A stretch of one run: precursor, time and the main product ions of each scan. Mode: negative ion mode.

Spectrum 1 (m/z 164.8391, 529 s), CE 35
#ProductMz|I
41.998|23
48.952|18
74.991|63
121.029|62
149.009|45
154.063|21
164.838|100

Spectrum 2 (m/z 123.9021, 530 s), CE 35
#ProductMz|I
41.998|15
42.029|5
61.988|49
65.076|6
73.959|6
94.030|8
113.897|7
123.902|100

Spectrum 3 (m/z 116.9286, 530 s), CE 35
#ProductMz|I
59.014|3
73.029|1
75.008|2
99.926|100
116.928|52

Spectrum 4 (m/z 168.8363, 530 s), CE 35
#ProductMz|I
41.003|36
41.998|72
42.941|18
59.014|26
59.977|22
68.990|22
109.901|47
126.903|22
168.836|100

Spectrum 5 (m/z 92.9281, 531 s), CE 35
#ProductMz|I
46.061|4
55.024|4
59.014|59
60.017|10
64.006|17
65.014|35
65.998|15
67.056|4
84.969|5
92.928|100

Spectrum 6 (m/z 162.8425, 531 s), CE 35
#ProductMz|I
41.998|24
42.999|22
61.988|35
116.920|42
116.928|25
118.992|34
119.050|20
142.924|18
162.842|100

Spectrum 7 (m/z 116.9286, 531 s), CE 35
#ProductMz|I
44.022|2
59.014|29
68.916|2
100.926|100

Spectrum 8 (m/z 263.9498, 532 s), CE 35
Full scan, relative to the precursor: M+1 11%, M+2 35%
#ProductMz|I
59.014|100
61.988|19
119.907|32
143.865|10
161.918|28
163.202|4
179.929|6
195.105|4
203.929|10
236.030|5
245.879|4

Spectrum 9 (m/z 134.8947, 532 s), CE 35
#ProductMz|I
97.931|1
99.926|67
134.894|100

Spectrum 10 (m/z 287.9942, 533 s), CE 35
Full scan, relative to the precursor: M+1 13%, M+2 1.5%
#ProductMz|I
59.014|100
143.952|3
203.973|3
227.973|2

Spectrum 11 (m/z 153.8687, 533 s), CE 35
#ProductMz|I
41.998|5
61.988|2
97.028|7
118.900|18
153.868|100

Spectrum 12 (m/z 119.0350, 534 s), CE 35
#ProductMz|I
59.014|100

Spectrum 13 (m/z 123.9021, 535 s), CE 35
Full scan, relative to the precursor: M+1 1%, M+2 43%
#ProductMz|I
41.998|19
59.014|7
60.080|5
61.988|73
102.080|6
123.902|100

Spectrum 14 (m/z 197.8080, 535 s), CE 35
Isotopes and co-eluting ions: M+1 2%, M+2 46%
#ProductMz|I
41.998|7
44.971|3
59.014|100
61.988|13
62.038|3
76.970|5
78.959|4
79.953|3
119.017|12
160.842|21
162.839|53
197.807|14

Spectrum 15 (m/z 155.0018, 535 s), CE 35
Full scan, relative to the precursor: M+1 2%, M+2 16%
#ProductMz|I
59.014|100
76.970|2
78.959|1

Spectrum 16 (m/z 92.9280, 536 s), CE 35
#ProductMz|I
56.936|6
59.014|100
60.017|20
64.006|28
65.014|52
65.998|17
80.934|8
89.065|7
92.928|60

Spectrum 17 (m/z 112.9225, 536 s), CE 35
#ProductMz|I
40.019|1
41.003|1
68.995|100

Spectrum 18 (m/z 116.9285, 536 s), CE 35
#ProductMz|I
59.014|4
75.008|2
99.925|100
116.928|50

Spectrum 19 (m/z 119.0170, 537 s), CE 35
#ProductMz|I
59.014|100

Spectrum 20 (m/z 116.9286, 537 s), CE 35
#ProductMz|I
59.014|32
100.926|100
102.864|3
106.006|3
111.117|2

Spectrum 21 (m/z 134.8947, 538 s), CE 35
#ProductMz|I
75.009|1
78.959|1
97.931|1
99.925|69
134.894|100

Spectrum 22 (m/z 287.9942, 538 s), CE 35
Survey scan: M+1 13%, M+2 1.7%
#ProductMz|I
59.014|100
143.952|4
203.973|3
227.973|2

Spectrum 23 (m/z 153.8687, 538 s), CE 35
#ProductMz|I
40.055|5
41.998|11
54.891|6
61.988|9
62.939|6
64.899|6
97.028|15
105.047|6
118.899|10
153.868|100

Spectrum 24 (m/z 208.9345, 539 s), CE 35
#ProductMz|I
59.014|27
61.988|21
64.953|15
68.996|100
68.997|21
78.959|23
89.936|17
112.985|21
156.956|16

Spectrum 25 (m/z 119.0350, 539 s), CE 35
#ProductMz|I
59.014|100

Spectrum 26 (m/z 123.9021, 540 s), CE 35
#ProductMz|I
41.998|7
45.993|4
61.988|100
72.957|4
75.056|5
94.030|5
113.979|4
123.902|78

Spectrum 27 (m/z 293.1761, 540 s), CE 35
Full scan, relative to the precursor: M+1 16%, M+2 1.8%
#ProductMz|I
61.988|15
71.014|21
96.960|9
116.928|9
136.089|39
177.092|7
192.115|25
193.159|50
214.914|11
220.146|45
221.154|100
232.924|9
236.105|48
293.175|7

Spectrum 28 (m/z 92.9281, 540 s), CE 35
#ProductMz|I
59.014|100
60.017|16
63.961|7
64.006|35
65.014|55
65.998|15
92.928|59

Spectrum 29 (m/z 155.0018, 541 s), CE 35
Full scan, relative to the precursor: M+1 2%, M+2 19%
#ProductMz|I
59.014|100
76.970|1
78.959|2

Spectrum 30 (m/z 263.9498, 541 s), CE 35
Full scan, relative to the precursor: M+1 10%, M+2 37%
#ProductMz|I
59.014|100
59.899|12
69.995|11
73.070|10
84.936|11
119.907|26
161.918|14
187.950|10
221.016|11
230.010|11
249.226|12

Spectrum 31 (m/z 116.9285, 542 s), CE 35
#ProductMz|I
59.014|4
73.029|1
75.008|2
99.925|100
116.928|56

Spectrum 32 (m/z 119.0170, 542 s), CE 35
#ProductMz|I
59.014|100

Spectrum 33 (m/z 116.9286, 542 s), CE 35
#ProductMz|I
45.049|2
59.014|24
93.937|2
100.926|100

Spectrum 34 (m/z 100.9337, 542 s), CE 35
#ProductMz|I
41.003|1
57.034|4
59.014|100
60.017|10
83.931|4
100.933|6

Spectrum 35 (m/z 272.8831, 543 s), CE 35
#ProductMz|I
59.014|1
99.925|2
116.928|100
272.882|2

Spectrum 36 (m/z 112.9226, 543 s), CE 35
#ProductMz|I
40.019|1
41.998|1
68.996|100

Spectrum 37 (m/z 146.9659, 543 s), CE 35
#ProductMz|I
57.975|1
59.014|1
61.988|100

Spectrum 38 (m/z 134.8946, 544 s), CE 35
#ProductMz|I
42.999|2
71.005|1
75.009|2
78.959|1
92.027|2
93.034|1
95.882|1
96.969|1
97.931|1
99.926|74
111.003|1
115.872|1
117.048|1
134.894|100

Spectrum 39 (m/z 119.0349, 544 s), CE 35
#ProductMz|I
59.014|100

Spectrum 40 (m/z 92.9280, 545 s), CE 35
#ProductMz|I
41.909|7
44.998|8
55.905|6
59.014|100
60.017|11
64.006|19
65.014|46
65.998|23
76.929|7
92.928|69

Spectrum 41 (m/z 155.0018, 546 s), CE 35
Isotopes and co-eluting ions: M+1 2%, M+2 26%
#ProductMz|I
59.014|100
76.970|1
78.959|1

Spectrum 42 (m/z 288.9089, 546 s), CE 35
#ProductMz|I
59.014|100
60.017|9
61.988|2
68.996|4
89.915|1
94.925|1
112.985|4
114.934|2
143.952|2
144.952|2
214.914|9
216.910|5
232.924|17
234.921|6

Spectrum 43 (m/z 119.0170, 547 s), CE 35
#ProductMz|I
59.014|100

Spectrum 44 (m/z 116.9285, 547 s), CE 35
#ProductMz|I
59.014|4
75.009|2
99.926|100
116.928|55

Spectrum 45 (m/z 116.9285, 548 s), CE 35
#ProductMz|I
40.240|2
41.448|2
41.450|2
45.152|2
49.935|2
50.727|3
53.300|2
55.677|2
59.014|25
71.366|2
84.231|2
100.926|100

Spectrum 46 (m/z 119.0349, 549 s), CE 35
#ProductMz|I
59.014|100

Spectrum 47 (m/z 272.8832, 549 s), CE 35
#ProductMz|I
59.014|1
99.925|2
116.928|100
272.882|2

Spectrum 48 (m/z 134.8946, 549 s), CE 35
#ProductMz|I
59.014|3
75.009|5
92.026|5
94.970|2
99.925|79
121.073|3
134.894|100

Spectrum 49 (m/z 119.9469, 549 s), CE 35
#ProductMz|I
59.014|100
60.017|83
61.988|8

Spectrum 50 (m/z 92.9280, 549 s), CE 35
#ProductMz|I
44.998|13
47.002|7
59.014|100
60.017|23
64.006|14
65.014|30
65.998|11
72.941|7
73.923|6
79.013|6
82.915|7
84.106|6
92.928|46

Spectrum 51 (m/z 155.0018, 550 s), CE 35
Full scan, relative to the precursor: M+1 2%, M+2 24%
#ProductMz|I
59.014|100
76.970|1
78.959|1

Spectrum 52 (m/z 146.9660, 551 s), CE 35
#ProductMz|I
57.975|2
61.988|100
87.020|1
102.932|1

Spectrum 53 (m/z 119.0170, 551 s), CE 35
#ProductMz|I
59.014|100

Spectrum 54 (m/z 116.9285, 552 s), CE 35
#ProductMz|I
59.014|5
73.029|1
75.009|2
99.925|100
116.928|53

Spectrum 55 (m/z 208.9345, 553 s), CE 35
#ProductMz|I
59.014|38
68.996|100
76.980|15
109.939|18
112.986|33
139.129|18
154.947|44

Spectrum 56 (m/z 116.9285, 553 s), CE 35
#ProductMz|I
59.014|19
73.997|2
94.962|2
100.926|100
102.882|2

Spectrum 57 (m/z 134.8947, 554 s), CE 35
#ProductMz|I
59.902|3
64.938|5
75.009|7
92.027|7
99.925|87
134.894|100

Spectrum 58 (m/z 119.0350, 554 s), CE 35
#ProductMz|I
59.014|100

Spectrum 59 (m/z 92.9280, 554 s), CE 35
#ProductMz|I
44.998|22
46.001|7
47.002|10
59.014|100
60.017|21
64.006|19
65.014|39
65.998|18
92.928|57

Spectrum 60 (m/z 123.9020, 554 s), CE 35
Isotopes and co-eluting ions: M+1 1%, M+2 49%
#ProductMz|I
41.998|24
61.988|67
66.035|6
112.135|5
123.902|100

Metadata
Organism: Homo sapiens
Mass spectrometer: Thermo Orbitrap Fusion Lumos Tribrid
Preparation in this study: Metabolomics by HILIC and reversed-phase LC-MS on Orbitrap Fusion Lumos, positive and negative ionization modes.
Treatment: rapamycin (mTOR inhibitor)
Method: HILIC negative mode
Health: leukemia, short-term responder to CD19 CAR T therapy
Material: CAR-T cells
Title: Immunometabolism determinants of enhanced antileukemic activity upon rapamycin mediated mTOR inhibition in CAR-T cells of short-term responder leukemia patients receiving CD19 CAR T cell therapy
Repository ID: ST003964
